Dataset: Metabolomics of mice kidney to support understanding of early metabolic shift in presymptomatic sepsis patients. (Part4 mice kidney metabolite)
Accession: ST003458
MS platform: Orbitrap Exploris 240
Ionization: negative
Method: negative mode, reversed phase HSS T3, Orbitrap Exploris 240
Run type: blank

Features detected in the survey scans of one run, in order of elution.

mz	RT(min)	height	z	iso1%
270.971	11.05	4.4e4	-	-
204.018	11.05	3.5e4	-	-
250.884	11.05	3.3e4	-	-
468.816	11.05	3.3e4	-	-
251.938	11.07	3.8e4	-	-
324.908	11.07	2.9e4	-	-
148.939	11.07	2.8e4	-	-
178.949	11.07	2.5e4	-	-
594.837	11.08	4.7e4	-	-
117.000	11.08	2.7e4	-	-
178.904	11.10	4.2e4	-	-
318.799	11.10	3.3e4	-	-
342.824	11.10	3.2e4	-	-
102.957	11.10	3.0e4	-	-
624.754	11.11	3.9e4	-	-
384.874	11.11	3.9e4	-	-
191.946	11.11	3.8e4	-	-
173.876	11.11	3.7e4	-	-
224.908	11.11	3.7e4	-	-
414.851	11.11	3.2e4	-	-
177.952	11.11	2.8e4	-	-
641.777	11.11	2.7e4	-	-
199.886	11.11	2.7e4	-	-
147.942	11.11	2.7e4	-	-
539.825	11.11	2.6e4	-	-
353.849	11.12	5.4e4	-	-
793.690	11.12	4.4e4	-	-
369.878	11.12	3.0e4	-	-
557.815	11.12	2.9e4	-	-
474.781	11.12	2.9e4	-	-
339.807	11.13	4.0e4	-	-
463.891	11.13	3.9e4	-	-
130.984	11.13	2.9e4	-	-
654.806	11.14	4.2e4	-	-
672.780	11.14	3.6e4	-	-
308.863	11.14	3.1e4	-	-
602.765	11.14	3.0e4	-	-
493.819	11.14	2.6e4	-	-
135.895	11.15	3.7e4	-	-
355.849	11.15	3.0e4	-	-
206.855	11.15	2.8e4	-	-
164.836	11.16	5.4e4	-	-
343.893	11.16	3.4e4	-	-
231.871	11.16	3.1e4	-	-
290.890	11.16	3.0e4	-	-
188.888	11.16	2.9e4	-	-
221.842	11.16	2.6e4	-	-
738.767	11.17	3.4e4	-	-
538.801	11.19	4.0e4	-	-
398.887	11.19	3.7e4	-	-
556.720	11.19	3.3e4	-	-
203.074	11.19	3.1e4	-	-
251.915	11.19	3.0e4	-	-
202.929	11.19	2.9e4	-	-
276.896	11.19	2.9e4	-	-
482.811	11.19	2.7e4	-	-
199.851	11.20	6.8e4	-	-
302.874	11.20	4.4e4	-	-
525.771	11.20	3.3e4	-	-
205.014	11.21	5.7e4	-	-
305.870	11.21	4.1e4	-	-
426.829	11.21	3.7e4	-	-
199.894	11.21	3.6e4	-	-
778.711	11.21	3.4e4	-	-
211.925	11.21	2.6e4	-	-
187.936	11.21	2.6e4	-	-
474.192	11.22	5.1e4	-	-
216.870	11.22	3.6e4	-	-
327.831	11.22	3.2e4	-	-
155.897	11.22	3.1e4	-	-
186.114	11.22	2.6e4	-	-
146.884	11.23	4.0e4	-	-
321.872	11.23	3.4e4	-	-
159.887	11.23	3.3e4	-	-
147.939	11.24	3.7e4	-	-
294.880	11.24	3.6e4	-	-
187.889	11.24	3.3e4	-	-
175.962	11.25	1.2e5	-	-
222.950	11.25	1.2e5	-	-
132.923	11.25	1.2e5	-	-
106.944	11.25	1.2e5	-	-
500.785	11.25	1.1e5	-	-
350.858	11.25	8.2e4	-	-
262.858	11.25	6.6e4	-	-
124.891	11.25	6.3e4	-	-
197.902	11.25	5.8e4	-	-
263.866	11.25	5.5e4	-	-
365.884	11.25	5.4e4	-	-
597.790	11.25	5.1e4	-	-
147.935	11.25	5.1e4	-	-
162.934	11.25	5.1e4	-	-
116.921	11.25	5.0e4	-	-
176.949	11.25	4.9e4	-	-
527.808	11.25	4.8e4	-	-
178.961	11.25	4.4e4	-	-
611.717	11.25	4.3e4	-	-
114.949	11.25	4.3e4	-	-
128.871	11.25	4.2e4	-	-
519.777	11.25	4.1e4	-	-
160.893	11.25	3.6e4	-	-
